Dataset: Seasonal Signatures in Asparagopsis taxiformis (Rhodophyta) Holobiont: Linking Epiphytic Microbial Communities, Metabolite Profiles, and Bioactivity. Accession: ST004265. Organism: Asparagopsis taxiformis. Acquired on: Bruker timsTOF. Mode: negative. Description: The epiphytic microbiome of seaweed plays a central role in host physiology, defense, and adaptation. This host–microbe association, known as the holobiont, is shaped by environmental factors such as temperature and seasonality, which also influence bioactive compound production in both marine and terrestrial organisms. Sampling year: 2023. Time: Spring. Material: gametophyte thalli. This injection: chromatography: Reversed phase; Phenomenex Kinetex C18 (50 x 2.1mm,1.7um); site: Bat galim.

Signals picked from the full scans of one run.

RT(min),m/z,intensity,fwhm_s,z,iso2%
6.94,632.624,5.0e3,8,-,-
6.94,638.617,5.0e3,7,-,-
6.94,322.822,4.6e3,7,-,-
6.94,318.825,4.5e3,7,-,-
6.94,644.524,4.5e3,8,-,-
6.94,746.525,4.4e3,7,-,-
6.94,678.505,4.3e3,8,-,-
6.94,770.439,4.0e3,7,-,-
6.94,720.455,4.0e3,7,-,-
6.94,272.842,3.8e3,7,-,-
6.94,404.747,3.8e3,8,-,-
6.94,398.752,3.8e3,7,-,-
6.94,774.436,3.4e3,8,-,-
6.94,646.523,3.2e3,7,-,-
6.94,730.445,3.0e3,7,-,-
6.94,100.986,2.1e3,120,-,-
6.96,601.788,4.6e3,6,-,-
6.96,309.175,3.4e3,8,-,-
6.96,744.805,3.1e3,6,-,-
6.96,293.213,3.0e3,10,-,-
6.96,426.766,2.3e3,10,-,-
6.96,598.604,2.3e3,7,-,-
6.99,612.621,3.9e3,6,-,-
6.99,544.577,3.8e3,6,-,-
6.99,385.179,3.5e3,6,-,-
6.99,614.617,3.4e3,12,-,-
7.01,305.217,4.2e3,10,-,-
7.01,624.657,3.7e3,9,-,-
7.01,622.659,3.4e3,9,-,-
7.01,546.728,2.7e3,6,-,-
7.01,626.656,2.2e3,7,-,-
7.01,620.659,2.1e3,6,-,-
7.01,288.227,1.2e3,9,-,-
7.03,219.103,4.8e3,7,-,-
7.03,342.938,3.4e3,12,-,-
7.03,329.271,3.1e3,11,-,-
7.03,538.736,2.3e3,6,-,-
7.03,274.182,2.1e3,7,-,-
7.03,317.213,2.1e3,5,-,-
7.05,532.693,2.2e3,5,-,-
